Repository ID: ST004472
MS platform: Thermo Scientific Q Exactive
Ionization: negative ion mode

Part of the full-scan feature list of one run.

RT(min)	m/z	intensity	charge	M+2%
15.06	672.969	3.3e5	-	-
15.06	128.004	2.2e5	-	-
15.06	873.982	2.2e5	-	-
15.06	374.004	1.9e5	-	-
15.06	717.015	1.5e5	-	-
15.06	817.008	1.3e5	-	-
15.07	533.991	7.7e5	-	-
15.07	550.949	7.4e5	-	-
15.07	709.978	4.5e5	-	-
15.07	926.965	4.2e5	-	-
15.07	844.962	4.0e5	-	-
15.07	551.441	3.2e5	-	-
15.07	762.960	3.0e5	-	-
15.07	836.978	2.3e5	-	-
15.07	664.970	1.2e5	-	-
15.07	822.979	1.2e5	-	-
15.07	304.858	6.5e5	-	-
15.07	627.975	4.6e5	-	-
15.07	313.104	4.0e5	-	-
15.07	386.790	3.9e5	-	-
15.07	741.003	2.8e5	-	-
15.07	144.024	2.7e5	-	-
15.07	366.964	2.6e5	-	-
15.07	570.986	2.6e5	-	-
15.07	623.968	2.1e5	-	-
15.07	662.960	1.9e5	-	-
15.07	669.477	1.2e5	-	-
15.08	680.956	3.8e5	-	-
15.08	590.966	3.3e5	-	-
15.08	860.992	2.8e5	-	-
15.08	524.994	2.4e5	-	-
15.08	820.959	2.1e5	-	-
15.08	468.945	6.5e5	-	-
15.08	696.988	5.6e5	-	-
15.08	562.970	4.9e5	-	-
15.08	322.000	3.3e5	-	-
15.08	347.020	3.1e5	-	-
15.08	149.055	2.3e5	-	-
15.08	322.995	2.2e5	-	-
15.08	626.942	2.1e5	-	-
15.08	508.963	2.1e5	-	-
15.08	141.124	1.9e5	-	-
15.08	699.001	1.9e5	-	-
15.08	92.974	1.8e5	-	-
15.09	264.016	7.6e5	-	-
15.09	778.991	3.3e5	-	-
15.09	521.968	2.6e5	-	-
15.09	553.987	2.4e5	-	-
15.09	614.985	5.8e5	-	-
15.09	411.990	4.5e5	1	-
15.09	142.075	3.5e5	-	-
15.09	424.982	1.7e5	-	-
15.10	360.989	4.4e5	-	-
15.10	115.076	2.8e5	-	-
15.10	247.984	1.9e5	-	-
15.10	82.003	4.4e5	-	-
15.10	442.992	3.1e5	-	-
15.10	658.975	2.0e5	-	-
15.10	224.999	1.6e5	-	-
15.11	122.022	5.5e5	-	-
15.11	532.981	4.3e5	-	-
15.11	580.958	1.9e5	-	-
15.11	426.960	1.6e5	-	-
15.11	541.964	1.3e5	-	-
15.11	418.325	2.3e5	-	-
15.11	670.906	2.1e5	-	-
15.12	389.290	9.3e5	-	-
15.12	157.123	5.4e5	-	-
15.12	278.986	2.3e5	-	-
15.12	549.951	2.3e5	-	-
15.12	472.003	1.9e5	-	-
15.12	200.054	1.7e5	-	-
15.12	328.058	1.5e5	-	-
15.12	462.937	2.7e5	-	-
15.12	588.904	2.5e5	-	-
15.12	566.921	1.6e5	-	-
15.13	225.994	3.9e5	-	-
15.13	424.898	3.1e5	-	-
15.13	137.027	3.0e5	-	-
15.13	262.980	1.9e5	-	-
15.13	375.178	1.9e5	-	-
15.13	343.982	1.4e5	-	-
15.13	386.942	4.7e5	-	-
15.13	182.012	4.6e5	-	-
15.13	265.074	4.4e5	-	-
15.13	82.003	2.9e5	-	-
15.13	352.212	2.4e5	-	-
15.13	390.294	2.3e5	-	-
15.13	545.971	1.5e5	-	-
15.13	406.085	1.1e5	-	-
15.14	307.997	3.6e5	-	-
15.14	180.976	2.6e5	-	-
15.14	284.962	1.8e5	-	-
15.14	111.020	1.3e5	-	-
15.14	165.049	1.1e5	-	-
15.14	201.020	6.0e5	-	-
15.14	304.847	3.5e5	-	-
15.14	215.015	3.3e5	-	-
15.14	261.978	3.2e5	-	-
15.14	92.975	1.8e5	-	-
